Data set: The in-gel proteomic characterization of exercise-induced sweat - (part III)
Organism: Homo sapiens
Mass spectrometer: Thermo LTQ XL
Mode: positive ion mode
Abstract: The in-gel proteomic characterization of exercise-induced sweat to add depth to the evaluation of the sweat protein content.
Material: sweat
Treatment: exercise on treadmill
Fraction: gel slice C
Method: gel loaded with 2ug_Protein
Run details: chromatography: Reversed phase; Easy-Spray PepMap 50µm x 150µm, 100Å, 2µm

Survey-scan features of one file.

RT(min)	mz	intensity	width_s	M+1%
58.10	435.165	6.4e3	17	-
58.10	1130.512	6.2e3	19	-
58.10	754.011	5.1e3	43	105
58.18	351.216	2.6e4	24	-
58.18	435.235	1.5e4	12	-
58.18	359.112	1.1e4	24	-
58.18	395.242	9.9e3	26	-
58.18	403.138	9.0e3	24	-
58.18	1146.564	7.2e3	47	64
58.18	369.133	4.3e3	17	-
58.35	660.488	5.0e4	27	-
58.35	425.310	2.4e4	51	-
58.35	353.230	1.2e4	31	-
58.35	369.227	1.1e4	17	-
58.46	371.279	2.1e4	35	-
58.46	367.211	9.8e3	29	-
58.58	483.352	1.6e4	43	-
58.58	524.386	1.2e4	43	-
58.58	679.423	7.6e3	43	-
58.69	369.263	1.0e4	35	-
58.69	712.250	8.4e3	22	-
58.69	411.123	4.3e3	22	-
58.81	581.425	2.4e4	43	31
58.81	639.467	9.5e3	30	-
58.94	776.571	1.2e4	23	-
58.94	367.245	3.9e3	47	-
59.08	707.454	6.9e3	89	31
59.08	840.569	2.3e3	25	-
59.22	735.485	8.9e3	84	33
59.22	890.649	5.7e3	26	-
59.22	823.538	4.9e3	26	53
59.22	603.407	3.1e3	42	-
59.22	664.457	3.1e3	34	-
59.22	474.258	1.1e3	51	-
59.36	533.328	1.8e3	76	-
59.36	503.317	1.7e3	76	-
59.50	969.667	2.3e4	25	51
59.50	964.712	1.7e4	25	51
59.50	639.406	1.4e4	25	-
59.50	683.432	5.6e3	25	40
59.50	727.458	3.9e3	25	-
59.50	591.406	3.1e3	25	-
59.50	634.450	2.4e3	42	-
59.50	723.486	2.1e3	59	40
59.50	678.476	1.6e3	25	-
59.50	635.433	1.4e3	42	-
59.50	705.476	9.7e2	42	-
59.64	563.375	1.3e4	76	31
59.64	904.619	8.9e3	42	-
59.64	505.333	5.1e3	76	28
59.64	661.449	2.8e3	51	-
59.64	934.665	1.2e3	42	-
59.64	487.323	8.4e2	84	-
59.64	733.470	5.2e2	68	-
59.78	617.385	1.4e3	59	-
59.78	815.433	9.6e2	68	-
59.78	665.444	8.7e2	51	-
59.78	635.395	7.7e2	67	-
59.78	371.276	6.2e2	42	-
59.78	475.285	4.8e2	42	-
59.92	619.401	1.3e4	76	38
59.92	962.660	5.8e3	25	-
59.92	561.359	4.2e3	76	39
59.92	591.370	3.8e3	76	36
59.92	639.627	3.6e3	42	26
59.92	545.364	1.2e3	59	-
60.06	352.339	2.4e4	42	24
60.06	677.443	1.5e4	76	35
60.06	674.504	5.6e3	58	42
60.06	447.292	1.7e3	59	-
60.06	637.392	1.3e3	76	-
60.06	788.573	9.2e2	42	-
60.06	589.355	6.4e2	51	-
60.06	647.398	5.9e2	59	-
60.20	804.276	4.3e4	33	44
60.20	712.250	3.9e4	33	36
60.20	381.279	1.8e4	33	18
60.20	357.147	1.3e4	33	-
60.20	826.258	7.3e3	33	-
60.20	734.232	5.2e3	33	-
60.20	663.452	4.4e3	33	42
60.20	397.274	4.2e3	42	-
60.20	383.294	3.1e3	33	-
60.20	411.122	2.8e3	42	-
60.20	695.433	2.7e3	33	-
60.20	441.296	2.7e3	50	-
60.20	395.258	2.5e3	42	-
60.20	531.142	2.5e3	33	-
60.20	607.174	2.3e3	42	-
60.20	365.284	1.9e3	50	-
60.34	427.302	1.3e4	25	-
60.34	582.581	8.7e3	33	31
60.34	812.397	4.8e3	79	-
60.34	820.394	1.8e3	48	-
60.34	379.263	1.7e3	57	-
60.48	371.101	3.2e4	41	-
60.48	1130.515	8.6e3	25	-
60.48	372.100	6.2e3	33	-
60.48	831.101	6.0e3	25	85
60.48	373.097	5.5e3	41	-
60.48	871.951	3.9e3	47	-
60.48	453.167	9.7e2	48	-
60.75	634.003	4.3e3	57	97
60.75	951.002	4.0e3	48	-
60.75	408.129	1.6e3	58	-
60.87	832.094	2.1e3	46	-
60.87	701.351	1.9e3	39	-
61.00	1113.180	1.9e4	29	-
61.00	1112.979	1.8e4	29	-
61.00	927.484	1.8e4	22	-
61.00	1112.780	1.5e4	29	48
61.00	1113.380	1.5e4	22	-
61.00	1116.178	1.5e4	29	-
61.00	927.818	1.2e4	35	-
61.00	927.651	1.2e4	29	-
61.00	1113.583	8.1e3	47	-
61.00	1116.379	7.1e3	41	-
61.00	930.319	6.7e3	30	-
61.00	1112.579	6.6e3	29	-
61.00	888.422	6.4e3	22	-
61.00	888.822	5.2e3	46	-
61.00	928.151	4.9e3	49	-
61.00	848.303	3.7e3	56	-
61.00	889.022	3.5e3	40	-
61.00	449.155	2.4e3	46	-
61.13	353.266	8.3e3	28	-
61.13	1116.578	5.4e3	41	-
61.24	802.260	9.5e3	30	-
61.24	830.292	3.0e3	41	-
61.24	563.073	1.9e3	51	-
61.24	862.281	1.8e3	38	-
61.27	633.669	3.4e3	34	-
61.27	889.230	1.5e3	45	-
61.38	803.263	3.5e3	40	-
61.44	754.680	2.0e3	18	-
61.44	657.233	1.5e3	24	-
61.53	927.320	4.4e3	10	-
61.55	413.266	2.1e3	89	-
61.55	758.220	1.3e3	40	-
61.57	393.297	6.8e3	89	-
61.57	1049.460	1.6e3	13	-
61.66	367.992	3.0e3	97	-
61.68	974.573	2.6e3	17	-
61.75	1138.081	1.2e3	24	-
61.77	853.125	2.3e3	7	-
61.85	908.668	2.2e3	21	-
61.85	394.300	2.1e3	42	-
61.85	382.044	1.7e3	32	-
61.95	376.899	1.4e3	21	-
61.95	541.394	1.1e3	30	-
62.01	1048.076	1.7e3	22	-
62.15	536.165	5.3e2	34	-
62.35	433.081	7.6e2	47	-
62.46	818.213	6.4e2	34	-
62.46	611.185	5.9e2	52	-
62.46	799.184	5.6e2	42	-
62.46	834.240	5.0e2	38	-
62.53	965.250	6.5e2	36	-
62.83	759.223	6.1e2	37	-
62.83	727.163	5.2e2	26	-
62.83	507.101	4.7e2	25	-
62.92	549.021	5.4e2	44	-
63.02	357.824	7.6e2	45	-
63.02	832.239	7.2e2	51	-
63.09	654.142	6.7e2	29	-
63.09	374.831	5.8e2	52	-
63.22	682.228	7.4e2	28	-
63.22	744.193	7.2e2	31	-
63.22	402.981	5.7e2	36	-
63.22	375.853	5.5e2	50	-
63.27	565.071	7.3e2	67	-
63.27	607.209	7.1e2	78	-
63.30	355.054	6.4e2	53	-
63.30	356.823	6.0e2	25	-
